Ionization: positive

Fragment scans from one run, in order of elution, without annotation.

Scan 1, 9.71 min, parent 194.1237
**> 50 %** 135.046
**20–50 %** 105.069,107.048,133.064,136.044,192.135
**5–20 %** 104.090,107.055,117.933,118.940,135.067,137.045,138.067,143.971,165.036,167.973,190.961,194.123

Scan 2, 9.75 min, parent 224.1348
**> 50 %** 93.070,165.055
**20–50 %** 91.055,121.065,166.059
**5–20 %** 119.048,121.076,129.993
**≤ 5 %** 92.057,95.046,95.064,103.051,107.049,121.100,149.059,155.986,176.920,204.971

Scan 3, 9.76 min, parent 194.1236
**> 50 %** 107.050,135.045
**20–50 %** 105.065,135.076,136.047
**5–20 %** 79.050,80.056,90.047,105.078,110.077,116.968,118.945,133.063,138.068,150.941,165.034,187.962,192.144

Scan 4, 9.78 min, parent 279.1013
**> 50 %** 149.023,176.984
**20–50 %** 153.958,219.058
**5–20 %** 125.964,148.996,150.026,151.029,158.989,167.034,178.996,183.035,194.953,194.999,201.044,220.042,236.036,238.051

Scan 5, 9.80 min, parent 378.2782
**> 50 %** 119.098,139.029,184.073,212.952,226.892,241.116,242.941,264.937,295.941,312.940,376.210
**20–50 %** 139.118,212.968,221.009,226.065,244.207,270.902,295.041

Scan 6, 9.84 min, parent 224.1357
**> 50 %** 93.071,121.064,165.052
**20–50 %** 91.054
**5–20 %** 77.039,81.030,107.061,120.057,122.068,123.070,136.049,163.039,164.934,165.068,165.087,166.060,193.927,200.969

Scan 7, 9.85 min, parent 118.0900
**> 50 %** 118.087
**5–20 %** 107.974
**≤ 5 %** 73.497

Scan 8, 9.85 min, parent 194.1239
**> 50 %** 107.048,135.046
**5–20 %** 77.038,79.054,105.072,111.050,117.065,118.038,120.081,132.960,133.103,136.051,136.074,137.903,157.104,173.982,188.923,190.958

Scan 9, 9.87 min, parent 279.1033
**> 50 %** 149.024,176.983,219.058
**20–50 %** 153.955,197.009
**5–20 %** 118.943,136.952,148.987,150.980,154.078,178.997,179.099,191.045,194.993,201.045,202.998,254.932,255.922

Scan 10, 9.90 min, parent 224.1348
**> 50 %** 91.054,93.069,165.055
**20–50 %** 103.055,121.066
**5–20 %** 77.038,93.022,95.049,102.066,117.982,119.048,120.054,120.074,121.036,163.046,177.048,222.005,222.178

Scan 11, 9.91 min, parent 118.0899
**> 50 %** 118.086
**5–20 %** 87.906,94.940,105.036,105.051

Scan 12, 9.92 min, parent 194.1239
**> 50 %** 107.049,135.043
**20–50 %** 105.071
**5–20 %** 89.042,102.947,105.088,108.053,110.073,120.079,122.025,132.956,133.066,134.071,138.066,139.033,169.949,170.972,176.060

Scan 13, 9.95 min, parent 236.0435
**> 50 %** 125.003,153.957,176.985
**20–50 %** 97.005,113.966,116.003,121.962,136.954,147.047,154.965,158.969,178.056,193.987,195.002,204.978,208.942,217.031,218.104

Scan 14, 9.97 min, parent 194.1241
**> 50 %** 107.050,135.045
**5–20 %** 89.038,103.052,108.069,109.055,114.927,119.050,133.094,134.066,136.048,136.065,138.067,167.046,172.984,176.070,192.111,192.151

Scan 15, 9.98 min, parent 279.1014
**> 50 %** 148.992,149.025,176.985,219.062
**20–50 %** 136.954,147.973,160.994,177.981,183.035,194.993,195.995,202.994,203.999,236.061
**5–20 %** 166.992,177.999,178.995,209.007

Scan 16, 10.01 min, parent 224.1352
**> 50 %** 91.054,93.068,165.054
**20–50 %** 121.064
**5–20 %** 92.061,93.103,95.049,95.060,103.058,105.050,119.047,120.057,121.084,149.022,165.087,166.058,168.973,179.983

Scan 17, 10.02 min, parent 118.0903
**> 50 %** 105.044
**20–50 %** 95.953
**5–20 %** 78.929

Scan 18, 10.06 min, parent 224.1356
**> 50 %** 91.054,93.070,121.063,165.054
**20–50 %** 119.048
**5–20 %** 79.055,92.059,95.051,155.975,166.057,187.075,222.113
**≤ 5 %** 89.046,94.039,120.076,148.962,149.980,176.983

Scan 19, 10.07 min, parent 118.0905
**> 50 %** 96.007,97.006,102.056,112.976,113.956
**20–50 %** 91.106,94.930,106.993,116.103

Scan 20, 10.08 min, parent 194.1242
**> 50 %** 135.045
**20–50 %** 107.051,133.063
**5–20 %** 79.051,96.052,105.067,107.062,119.900,123.034,128.924,131.077,138.069,140.967,150.985,155.025,169.987,181.096,187.927

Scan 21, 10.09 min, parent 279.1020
**> 50 %** 149.023,153.955,176.981
**20–50 %** 91.053,95.008,130.978,136.955,149.039,186.991,195.996,203.002,219.059
**5–20 %** 150.030,159.972,164.980,183.037,194.993,205.025

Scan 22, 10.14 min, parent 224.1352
**> 50 %** 91.054,93.070,121.065,165.055
**20–50 %** 166.058
**5–20 %** 79.056,81.032,94.072,103.052,111.045,119.046,119.055,122.067,122.096,144.961,163.042,165.080,170.095

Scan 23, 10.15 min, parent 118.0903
**> 50 %** 118.090
**5–20 %** 94.945,101.954,103.070,108.044
**≤ 5 %** 105.914

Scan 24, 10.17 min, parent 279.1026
**> 50 %** 149.024
**20–50 %** 121.026,176.985,194.994,219.059
**5–20 %** 118.940,121.038,148.986,152.063,154.079,171.038,179.006,183.036,195.016,202.046,205.016,219.042,250.167

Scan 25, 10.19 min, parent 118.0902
**> 50 %** 118.087
**5–20 %** 99.044,105.037,114.044
**≤ 5 %** 97.936

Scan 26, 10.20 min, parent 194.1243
**> 50 %** 107.050,135.045
**20–50 %** 89.041,105.070,133.063
**5–20 %** 79.054,108.053,109.939,118.068,131.949,134.073,136.049,144.957,147.023,151.037,170.946,185.042,192.134

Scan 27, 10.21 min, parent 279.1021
**> 50 %** 149.024,176.984,179.000,219.056
**20–50 %** 121.030,153.955,183.036
**5–20 %** 118.980,132.995,153.965,158.973,163.975,165.992,173.053,177.980,196.002,219.027,220.059

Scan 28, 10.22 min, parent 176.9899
**> 50 %** 137.039
**20–50 %** 91.052,92.054,106.992,116.963,118.088,125.002,137.923,142.003,160.051
**5–20 %** 113.070,125.969,131.052,137.126,138.049,140.929,150.985,153.012

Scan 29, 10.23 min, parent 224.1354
**> 50 %** 165.054
**20–50 %** 91.052,93.071,119.050,121.066
**5–20 %** 104.049,105.051,118.045,121.075,132.959,140.949,165.107,169.078,178.123,183.025,200.976,219.059,220.014

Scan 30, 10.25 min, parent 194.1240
**> 50 %** 107.048,135.044
**20–50 %** 107.060,133.067,136.049
**5–20 %** 78.046,88.877,90.046,103.054,104.056,106.085,122.985,133.089,138.065,150.092,165.032,176.076,192.137
